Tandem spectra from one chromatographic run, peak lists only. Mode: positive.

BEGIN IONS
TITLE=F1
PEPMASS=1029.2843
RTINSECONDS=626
195.0372 20
196.0445 8
281.0513 12
299.0627 9
341.0240 7
355.0697 21
356.0726 16
357.0710 16
371.1024 20
372.1148 6
373.0943 20
429.0875 27
430.0806 18
445.1187 15
446.1214 13
447.1315 14
725.1678 7
1029.2839 100
END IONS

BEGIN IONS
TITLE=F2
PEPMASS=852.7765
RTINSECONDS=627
550.4907 3
551.4932 10
552.5017 12
553.5052 13
554.5082 11
555.5165 6
575.4998 2
576.5031 9
577.5071 21
578.5095 26
579.5133 18
580.5256 5
581.5323 3
604.5376 1
605.5312 2
606.5455 2
607.5451 2
852.7738 100
END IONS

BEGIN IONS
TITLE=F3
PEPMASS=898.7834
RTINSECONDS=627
203.1798 3
269.2261 4
287.2363 7
313.2732 5
339.2881 4
551.4979 5
575.4975 5
577.5149 65
599.4993 19
601.5101 5
625.5142 22
881.7501 15
898.7759 100
END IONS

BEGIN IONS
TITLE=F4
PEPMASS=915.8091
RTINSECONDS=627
59.0642 38
609.8666 3
610.8683 30
611.8762 38
612.8820 26
613.8867 9
912.8635 3
915.8022 100
END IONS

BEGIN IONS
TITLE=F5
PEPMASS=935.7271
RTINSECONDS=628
853.7185 100
929.7517 9
935.7256 29
END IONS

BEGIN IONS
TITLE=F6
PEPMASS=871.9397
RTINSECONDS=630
282.0540 10
572.4641 7
572.5637 7
572.5781 48
574.4970 27
574.5840 58
574.6154 14
576.4962 14
577.5285 14
598.4907 7
601.4999 52
614.6198 14
854.8386 100
END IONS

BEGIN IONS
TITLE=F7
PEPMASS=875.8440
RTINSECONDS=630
263.2375 7
574.4874 4
575.4995 70
576.5030 90
577.5146 66
578.5176 86
601.5150 71
602.5187 100
603.5325 9
604.5332 19
840.7451 7
858.7560 35
872.9664 7
END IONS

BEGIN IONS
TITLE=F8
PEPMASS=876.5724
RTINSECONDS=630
575.5005 38
576.5041 92
577.5111 93
578.5195 87
579.5237 56
601.5170 34
602.5201 100
603.5238 76
604.5331 9
605.5378 6
858.7584 7
859.7610 18
END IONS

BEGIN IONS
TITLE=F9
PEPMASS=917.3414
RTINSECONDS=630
611.8759 14
612.8821 100
613.8896 69
614.8926 8
917.3375 92
END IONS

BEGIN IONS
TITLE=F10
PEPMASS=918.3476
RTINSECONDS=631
612.8821 23
613.8877 100
614.8951 22
918.3438 79
END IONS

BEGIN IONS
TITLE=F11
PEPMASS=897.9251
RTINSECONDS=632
265.2730 10
563.5033 100
563.5362 9
565.5242 35
575.4995 45
576.5052 8
577.5179 60
578.5260 7
589.5139 72
591.5379 10
598.5972 11
600.5029 7
600.6130 36
603.5356 55
617.6260 7
815.7081 9
880.7208 8
880.7634 15
END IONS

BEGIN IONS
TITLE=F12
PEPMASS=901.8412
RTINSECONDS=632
263.2372 5
339.2896 5
576.5047 7
577.5174 12
578.5206 21
599.5014 27
600.5047 45
601.5156 75
602.5187 100
603.5319 64
604.5343 84
605.5483 6
606.5508 11
627.5325 12
628.5360 28
866.7630 11
884.7728 65
898.9012 7
END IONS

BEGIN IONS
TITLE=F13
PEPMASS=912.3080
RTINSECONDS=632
591.5327 6
601.5230 2
603.5210 2
607.8508 19
608.8592 23
609.8641 20
610.8702 15
611.8785 11
611.9138 1
612.8824 6
613.5195 2
613.8969 2
615.5237 1
623.4986 2
625.5219 4
894.8536 6
905.7512 18
912.3080 100
END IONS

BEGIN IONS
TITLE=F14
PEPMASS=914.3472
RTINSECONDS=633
264.2677 6
591.5304 8
592.5309 13
608.8604 8
609.8633 93
610.8723 100
611.8781 71
612.8834 39
613.8881 16
615.6213 4
895.8629 38
END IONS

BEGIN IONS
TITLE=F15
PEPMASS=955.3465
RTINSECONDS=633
59.0628 7
602.5255 3
605.5396 5
610.8644 4
612.8837 3
632.5620 2
654.5353 5
655.5751 2
673.5038 5
952.2766 2
955.3515 100
END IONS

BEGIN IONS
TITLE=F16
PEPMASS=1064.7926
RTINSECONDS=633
281.0510 2
341.0167 6
355.0681 15
356.0679 6
357.0666 3
371.1015 13
372.1067 5
373.0945 3
429.0902 9
430.0903 4
431.0828 3
445.1196 8
446.1193 3
503.1095 4
870.7451 7
905.7446 4
906.7565 28
1064.7867 100
END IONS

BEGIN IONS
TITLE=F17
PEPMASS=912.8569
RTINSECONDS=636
264.2686 25
287.2357 9
565.5165 19
589.5145 6
591.5317 87
593.5518 5
599.5001 10
613.5165 20
614.6228 15
615.5337 16
625.5155 17
627.5331 10
630.6157 23
632.6310 100
639.5297 9
830.7232 77
894.8613 60
895.7681 25
END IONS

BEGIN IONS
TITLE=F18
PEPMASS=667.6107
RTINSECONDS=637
135.1177 4
162.1386 4
176.1490 4
230.1955 6
237.0809 8
244.2137 7
247.2420 6
369.3488 35
370.3521 55
371.3582 100
372.3608 43
667.6016 38
END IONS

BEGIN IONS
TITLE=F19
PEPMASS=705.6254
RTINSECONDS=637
59.0632 39
175.1525 6
189.1629 10
193.2012 6
203.1803 6
245.2300 9
257.2315 7
259.2417 8
287.2733 33
369.3493 100
412.3507 9
705.6245 63
END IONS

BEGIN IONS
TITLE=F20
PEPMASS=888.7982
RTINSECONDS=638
264.2692 2
565.5123 2
575.4994 6
577.5182 3
587.5007 2
589.5146 32
591.5298 29
601.5148 25
603.5311 8
614.6180 2
615.5298 8
870.8604 10
871.7742 4
888.7954 100
END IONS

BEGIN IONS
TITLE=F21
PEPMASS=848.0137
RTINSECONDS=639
252.2717 11
548.5896 22
550.4878 33
573.4704 17
574.4932 11
575.5034 6
576.5076 100
812.8290 27
830.8166 27
END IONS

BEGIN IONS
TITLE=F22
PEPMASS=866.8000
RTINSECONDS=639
59.0635 1
565.4991 3
565.5224 2
566.5263 9
567.5068 3
567.5259 6
577.5094 1
578.5187 12
578.5375 4
579.5192 10
584.5325 3
591.5130 4
592.5360 7
593.5195 1
593.5468 8
593.5792 1
610.5726 1
866.7937 100
END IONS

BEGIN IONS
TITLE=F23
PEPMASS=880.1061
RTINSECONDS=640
577.5137 19
578.5197 60
579.5232 100
580.5265 79
581.5378 5
582.5394 4
603.5305 7
604.5360 32
605.5389 65
606.5427 56
862.7783 6
END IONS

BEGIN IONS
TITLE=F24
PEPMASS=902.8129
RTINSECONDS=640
265.2527 6
339.2893 5
575.5010 6
577.5164 9
601.5162 30
603.5302 100
604.5646 4
605.1406 8
605.5439 29
629.5479 16
885.7858 20
899.9103 4
902.8091 52
END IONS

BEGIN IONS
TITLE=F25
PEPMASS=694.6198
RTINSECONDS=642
370.3519 8
371.3576 15
372.3611 11
579.5316 100
END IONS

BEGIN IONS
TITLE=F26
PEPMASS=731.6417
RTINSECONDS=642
59.0634 45
201.1679 3
369.3526 7
671.5578 6
672.5585 16
731.6335 100
END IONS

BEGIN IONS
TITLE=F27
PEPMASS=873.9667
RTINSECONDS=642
252.2668 18
473.3537 23
530.4207 28
574.4869 57
574.5922 100
575.4941 56
576.5019 95
578.5126 17
591.5344 22
599.4931 24
600.5026 78
602.5245 17
603.5440 21
800.7115 51
856.7346 24
856.7627 34
856.7915 29
856.8417 18
END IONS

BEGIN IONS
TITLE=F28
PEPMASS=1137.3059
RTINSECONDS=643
195.0430 3
223.0666 3
266.9949 2
281.0540 8
285.0171 3
341.0072 6
355.0699 26
359.0225 5
371.1008 34
429.0881 18
445.1093 7
445.1281 18
503.1029 12
503.1269 2
519.1310 8
519.1481 11
1119.9115 5
1137.3195 100
END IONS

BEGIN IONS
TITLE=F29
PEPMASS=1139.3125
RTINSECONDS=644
281.0526 7
341.0186 5
342.0175 3
343.0158 3
355.0690 21
356.0690 6
357.0620 6
371.0996 21
373.1022 4
429.0897 13
430.0846 3
445.1124 15
446.1191 7
447.1242 3
503.0978 4
503.1250 4
519.1406 4
1139.3179 100
END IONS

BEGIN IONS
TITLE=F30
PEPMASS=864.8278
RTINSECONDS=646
551.4990 6
563.4980 29
565.5162 96
577.5168 83
579.5308 10
591.5317 100
605.5472 16
END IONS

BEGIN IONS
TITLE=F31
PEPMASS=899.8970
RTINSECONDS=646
195.0382 35
237.0786 37
577.5211 15
578.5288 40
599.4918 13
599.5118 12
600.5001 100
600.6005 51
601.5235 18
602.5211 92
602.6200 30
604.5332 24
671.5643 18
864.7676 12
882.7181 12
882.7686 49
882.8759 45
899.8864 71
END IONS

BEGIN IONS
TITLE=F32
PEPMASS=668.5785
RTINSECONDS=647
369.3503 45
370.3545 100
371.3579 66
END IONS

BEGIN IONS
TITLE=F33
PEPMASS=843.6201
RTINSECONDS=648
116.9696 6
195.0363 100
546.5085 4
END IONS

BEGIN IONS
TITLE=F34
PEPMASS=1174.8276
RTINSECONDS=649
221.0862 5
281.0528 9
299.0569 3
341.0091 5
341.0284 3
355.0697 35
356.0656 8
356.0910 3
371.1004 20
372.1029 5
429.0885 24
430.0819 6
430.0988 2
445.1189 20
503.1102 6
504.0982 5
519.1266 7
1174.8199 100
END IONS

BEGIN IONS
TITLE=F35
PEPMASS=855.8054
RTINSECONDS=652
369.3536 2
551.5029 4
552.5028 11
553.5063 20
554.5115 14
579.5235 3
580.5353 21
581.5370 34
582.5411 28
697.5966 2
855.8052 100
END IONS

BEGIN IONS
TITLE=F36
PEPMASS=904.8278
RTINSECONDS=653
265.2526 6
577.5155 26
603.5292 85
605.5441 100
607.1575 6
607.5571 15
631.5616 29
887.7987 12
901.9170 5
904.8231 66
END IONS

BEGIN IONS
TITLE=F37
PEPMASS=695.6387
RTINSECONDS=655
369.3546 16
370.3539 47
371.3576 41
372.3637 20
580.5357 100
695.6422 34
END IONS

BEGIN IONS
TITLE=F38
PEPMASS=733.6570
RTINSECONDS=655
59.0635 19
716.7010 1
733.6560 100
END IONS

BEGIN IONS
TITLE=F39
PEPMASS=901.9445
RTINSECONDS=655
252.2677 9
599.4910 4
600.5112 4
600.6007 8
601.5153 18
602.5212 52
602.6235 100
603.5253 11
604.5337 32
604.6267 9
627.5311 7
883.7609 15
884.7792 13
884.8663 17
884.8938 9
END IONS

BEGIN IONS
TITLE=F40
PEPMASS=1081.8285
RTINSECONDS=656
116.9686 3
195.0365 66
601.5119 5
603.5245 5
603.5399 6
631.5640 14
633.5757 9
724.5154 3
871.7749 6
872.7546 4
887.7501 8
1081.8300 100
END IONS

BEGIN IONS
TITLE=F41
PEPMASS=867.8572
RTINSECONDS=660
579.5334 54
580.5367 100
END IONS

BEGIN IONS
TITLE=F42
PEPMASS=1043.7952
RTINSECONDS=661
116.9669 5
195.0358 100
591.5457 6
605.5603 6
948.6408 12
961.8087 10
END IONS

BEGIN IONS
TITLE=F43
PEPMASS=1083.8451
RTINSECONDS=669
116.9682 3
195.0359 58
607.5635 3
911.7983 3
1067.0060 4
1083.8451 100
END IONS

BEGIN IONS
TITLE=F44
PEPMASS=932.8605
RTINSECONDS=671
547.4691 1
575.4982 13
577.5153 3
603.5303 16
605.5456 4
631.5599 11
633.5778 23
635.5929 17
659.5913 16
661.6077 2
687.6237 1
915.8317 1
932.8576 100
END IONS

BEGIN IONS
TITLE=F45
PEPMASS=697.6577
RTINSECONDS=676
59.0635 67
397.3842 11
398.3826 13
580.5406 6
582.5270 6
582.5406 16
697.6531 100
END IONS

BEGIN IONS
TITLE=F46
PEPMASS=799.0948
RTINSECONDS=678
217.0179 51
411.0449 100
605.0734 29
799.0995 17
END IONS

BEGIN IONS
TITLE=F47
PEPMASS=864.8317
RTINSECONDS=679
563.5372 20
565.5523 78
577.5176 22
591.5685 100
593.5774 9
605.5466 5
619.5975 5
847.8020 18
864.8307 78
END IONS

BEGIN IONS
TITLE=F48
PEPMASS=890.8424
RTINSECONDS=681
369.3526 3
575.4847 5
577.5192 4
589.5356 7
591.5311 3
591.5673 37
591.6053 4
593.5825 42
603.5326 11
617.5787 25
617.6096 4
619.6033 5
645.6122 10
808.5789 3
828.4251 3
873.8043 8
873.8324 6
890.8391 100
END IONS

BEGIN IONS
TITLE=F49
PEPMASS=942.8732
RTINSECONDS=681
369.3513 7
573.4812 4
575.5020 6
577.5095 5
601.5093 10
603.5198 5
643.5968 71
645.6126 100
647.6127 5
669.6077 31
671.6288 17
882.5818 4
925.8464 41
END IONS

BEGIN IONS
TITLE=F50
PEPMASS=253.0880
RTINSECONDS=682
59.0633 37
88.9385 5
116.9680 81
134.9768 5
195.0359 100
253.0871 12
END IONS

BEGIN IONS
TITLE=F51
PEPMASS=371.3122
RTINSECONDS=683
59.0619 7
104.9953 6
116.9684 35
129.0550 5
135.1206 5
161.0345 6
195.0358 100
217.1851 5
232.9870 11
268.2683 5
268.9532 18
270.9634 5
271.9586 5
310.9972 19
329.0057 16
353.0387 16
END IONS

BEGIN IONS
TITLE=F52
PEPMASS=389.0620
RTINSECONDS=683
116.9687 33
195.0362 100
371.0547 26
389.0619 8
END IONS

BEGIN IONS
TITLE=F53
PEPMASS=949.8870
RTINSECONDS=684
59.0624 2
552.4910 1
552.5109 1
578.5131 5
591.5145 2
605.5392 2
648.5849 2
648.6245 4
650.5827 1
650.6023 2
650.6180 3
662.6179 3
675.6198 3
676.6231 15
678.6343 2
939.8287 10
939.8772 4
949.8815 100
END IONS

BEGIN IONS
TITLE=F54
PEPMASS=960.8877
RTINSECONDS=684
575.4974 10
577.5120 2
603.5313 24
659.5918 6
661.6078 36
663.6238 13
687.6233 11
689.6387 2
943.8550 1
960.8870 100
END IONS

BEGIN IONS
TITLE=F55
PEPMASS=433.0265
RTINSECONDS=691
104.9952 9
186.9947 19
197.0406 5
217.0163 5
221.0067 5
239.0003 100
262.9961 5
268.9975 26
373.0610 4
END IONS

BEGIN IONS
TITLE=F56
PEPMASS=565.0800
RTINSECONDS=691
195.0352 25
310.9983 6
329.0072 17
371.0534 100
565.0792 11
END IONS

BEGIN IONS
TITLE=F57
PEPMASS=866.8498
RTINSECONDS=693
565.5483 47
579.5311 95
593.5823 100
607.5594 4
621.6135 7
806.5930 17
808.5718 4
849.7960 5
849.8300 8
END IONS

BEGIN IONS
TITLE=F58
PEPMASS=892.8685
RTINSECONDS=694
323.0991 4
369.3516 6
549.4801 4
575.3740 6
577.5167 10
591.5670 24
593.5837 77
605.5483 7
619.5956 93
621.6194 11
647.6294 15
675.6612 4
827.6483 14
845.6634 11
857.7025 19
875.7180 7
875.8376 25
892.8591 100
END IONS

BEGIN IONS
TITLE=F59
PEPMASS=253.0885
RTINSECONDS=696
59.0634 41
116.9686 74
134.9796 6
195.0357 100
253.0889 12
END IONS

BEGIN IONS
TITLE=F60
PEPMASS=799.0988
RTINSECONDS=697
217.0171 51
411.0446 100
605.0718 29
799.0999 19
END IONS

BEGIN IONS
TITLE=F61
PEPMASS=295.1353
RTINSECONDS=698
116.9686 57
134.9792 6
195.0361 95
237.0833 100
295.1366 4
END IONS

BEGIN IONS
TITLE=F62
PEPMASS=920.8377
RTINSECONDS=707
369.3514 9
623.5716 100
647.5717 23
647.6256 10
920.8367 84
END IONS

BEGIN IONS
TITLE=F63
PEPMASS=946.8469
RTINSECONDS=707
369.3514 12
577.5247 6
623.5709 4
647.5693 28
647.6243 13
649.5861 72
673.6464 25
929.8936 9
946.8535 100
END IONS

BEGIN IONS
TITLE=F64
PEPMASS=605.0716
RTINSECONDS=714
217.0178 100
411.0453 81
605.0739 13
END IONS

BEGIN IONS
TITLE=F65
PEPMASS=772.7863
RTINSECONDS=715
125.1336 4
184.0738 6
279.2313 5
475.5236 38
489.4614 4
492.5366 5
545.5217 5
571.6114 4
694.8282 7
707.4635 7
710.7944 4
755.5383 16
755.7561 85
755.8042 8
772.7899 100
END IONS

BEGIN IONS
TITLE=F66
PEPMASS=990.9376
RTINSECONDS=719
577.5151 11
605.5468 15
633.5768 3
661.6072 3
689.6396 17
691.6516 28
717.6716 13
990.9347 100
END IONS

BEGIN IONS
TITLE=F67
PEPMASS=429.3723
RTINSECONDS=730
59.0633 3
116.9688 5
149.0980 2
163.1122 5
165.0913 23
177.0927 4
191.1072 2
193.0202 3
195.0359 17
205.1217 3
235.0672 6
264.9576 2
310.9969 2
329.0050 6
346.9576 5
371.0541 33
371.1585 4
429.3709 100
END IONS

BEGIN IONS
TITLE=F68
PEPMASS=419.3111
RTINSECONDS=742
71.0874 18
127.1476 15
149.0228 83
186.9958 26
195.0346 44
217.0169 18
238.9989 23
254.9829 19
268.9974 28
275.1650 18
298.9477 18
299.0108 25
314.9832 89
316.9680 15
332.9908 20
358.9475 42
359.0226 38
419.3109 100
END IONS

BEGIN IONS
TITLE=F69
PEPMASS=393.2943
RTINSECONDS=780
64.9797 7
128.9542 2
149.0233 8
150.0267 4
195.0347 7
199.1245 3
206.9768 4
217.0169 10
228.9820 30
288.9945 2
306.9678 2
310.9832 3
311.1083 2
315.0106 11
332.9567 15
333.0218 15
349.0243 3
393.2966 100
END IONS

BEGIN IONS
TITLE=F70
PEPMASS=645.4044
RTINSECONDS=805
59.0642 7
195.0351 3
228.9813 2
253.0875 2
259.0645 3
348.8737 2
450.9821 14
472.9586 4
480.9638 3
524.9799 3
540.9089 2
540.9753 3
584.9506 2
584.9725 2
585.0093 3
585.1815 4
626.9943 19
645.4065 100
END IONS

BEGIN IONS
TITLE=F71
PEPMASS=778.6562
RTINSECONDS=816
221.0483 13
237.0425 10
461.2930 4
473.3271 19
479.2979 4
489.3179 4
491.3389 16
725.6075 6
731.5881 5
743.6155 100
761.6270 24
778.6536 82
END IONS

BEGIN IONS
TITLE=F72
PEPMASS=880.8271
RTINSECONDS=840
579.5307 63
607.5614 41
686.4340 7
820.4364 3
880.8264 100
END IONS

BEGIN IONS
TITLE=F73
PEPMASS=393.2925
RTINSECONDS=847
59.0634 3
64.9801 10
149.0229 11
150.0268 5
195.0354 9
199.0928 3
206.9766 4
217.0176 12
228.9831 39
259.0614 4
267.0186 4
272.9456 3
306.9762 5
315.0121 12
332.9584 15
333.0239 18
349.0202 3
393.2964 100
END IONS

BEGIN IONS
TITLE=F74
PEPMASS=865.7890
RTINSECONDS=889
59.0631 9
787.5754 8
805.5911 41
807.5733 4
865.7899 100
END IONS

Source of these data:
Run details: method: positive ion mode; run type: pooled QC
Title: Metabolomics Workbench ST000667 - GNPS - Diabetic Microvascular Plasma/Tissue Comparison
